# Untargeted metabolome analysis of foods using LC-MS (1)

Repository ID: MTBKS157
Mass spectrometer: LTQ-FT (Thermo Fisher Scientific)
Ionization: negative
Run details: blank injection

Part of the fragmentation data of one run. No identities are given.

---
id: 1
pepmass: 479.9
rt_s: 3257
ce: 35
moz: [434.0,461.1,433.2,411.3,457.5,435.0,443.3,462.9,479.8,437.8,353.1,388.8,470.5,444.4,456.5,386.5,277.0,435.8,385.4,429.2,291.1,465.0,241.1,384.2,368.0,361.1,219.9,461.9,397.1,273.3,416.5,424.2,442.1,395.0,408.6,207.2]
I: [100,82,77,58,50,49,41,41,40,39,33,31,31,30,27,27,26,24,21,21,20,20,19,17,17,17,15,14,13,13,13,12,11,11,10,10]

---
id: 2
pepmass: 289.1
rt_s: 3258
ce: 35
moz: [271.2,253.2,226.9,255.2,244.9]
I: [100,10,3,2,2]

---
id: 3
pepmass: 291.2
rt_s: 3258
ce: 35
moz: [273.2,255.1,229.4,213.3,272.1,179.3,228.8,247.2,191.3,197.0]
I: [100,9,7,6,6,4,4,3,2,2]

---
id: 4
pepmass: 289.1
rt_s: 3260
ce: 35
moz: [271.2,253.2,245.1,273.3]
I: [100,11,4,2]

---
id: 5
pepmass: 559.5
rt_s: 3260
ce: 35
moz: [513.2,540.9,523.0,491.3,515.5,522.1,541.7,514.1,516.4,528.2,373.4,471.3,468.7,514.9,415.5,413.9,350.1,291.1,518.2,502.2,532.6,524.3,358.5,470.6,517.1,559.2,466.7,353.9,539.7,552.6,247.1,417.2,287.5,269.3]
I: [100,77,48,44,33,30,28,24,22,20,20,15,13,13,13,12,12,12,11,10,10,9,7,7,6,5,5,4,4,4,4,4,3,3]

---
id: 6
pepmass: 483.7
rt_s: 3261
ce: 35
moz: [448.4,465.3,437.2,439.9,474.8,447.0,438.0,399.2,422.2,466.0,439.0,455.8,343.1,443.0,410.1,445.3,402.9,348.1,339.2,393.5,446.1,239.4,411.1,350.1,310.8,273.4,421.4,469.3]
I: [100,81,71,50,43,40,36,30,29,29,29,28,24,18,15,14,13,13,13,13,11,10,9,7,6,4,4,4]

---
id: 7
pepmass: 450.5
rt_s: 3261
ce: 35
moz: [431.7,406.0,414.2,432.5,363.1,304.8,354.8,405.3,415.3,218.4,409.7,433.3,303.1,154.0,375.9,313.3,331.1,292.3,397.2,370.4,408.3,387.1,404.2,419.1,378.3,430.7,175.0,391.3,421.8,390.2,406.6,371.1,395.2,434.8,446.4]
I: [100,74,73,65,54,54,53,38,33,32,32,31,29,29,27,26,25,25,24,21,20,19,18,14,12,12,12,11,10,9,8,8,7,6,5]

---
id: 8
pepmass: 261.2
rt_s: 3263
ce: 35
moz: [243.2,214.9,217.2,245.2]
I: [100,6,5,3]

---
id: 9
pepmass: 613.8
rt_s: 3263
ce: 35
moz: [567.2,595.8,594.9,356.8,568.1,582.8,585.8,551.2,541.7,540.5,517.5,569.7,578.0,333.1,516.4,546.2,609.7,549.2,563.4,499.7,570.8,455.9,542.7,337.3,554.3,539.7,243.9,443.8]
I: [100,80,61,60,60,36,35,22,20,17,16,14,12,12,11,10,10,9,9,8,8,8,7,6,6,5,4,3]

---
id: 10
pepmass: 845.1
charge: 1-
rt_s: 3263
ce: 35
moz: [783.4,826.2,800.7,761.0,801.6,787.9,806.3,705.1,836.6,808.9,410.3,826.9]
I: [100,80,78,63,48,44,37,34,25,14,13,10]

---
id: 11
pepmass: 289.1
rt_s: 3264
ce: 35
moz: [271.3,253.2,270.6,227.2,245.1,188.9,262.0,255.2]
I: [100,13,5,5,3,3,3,3]

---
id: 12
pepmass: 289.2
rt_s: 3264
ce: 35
moz: [271.2,253.1,227.1,262.2,245.2,243.0,168.9,147.0,272.1]
I: [100,11,4,4,4,3,2,2,2]
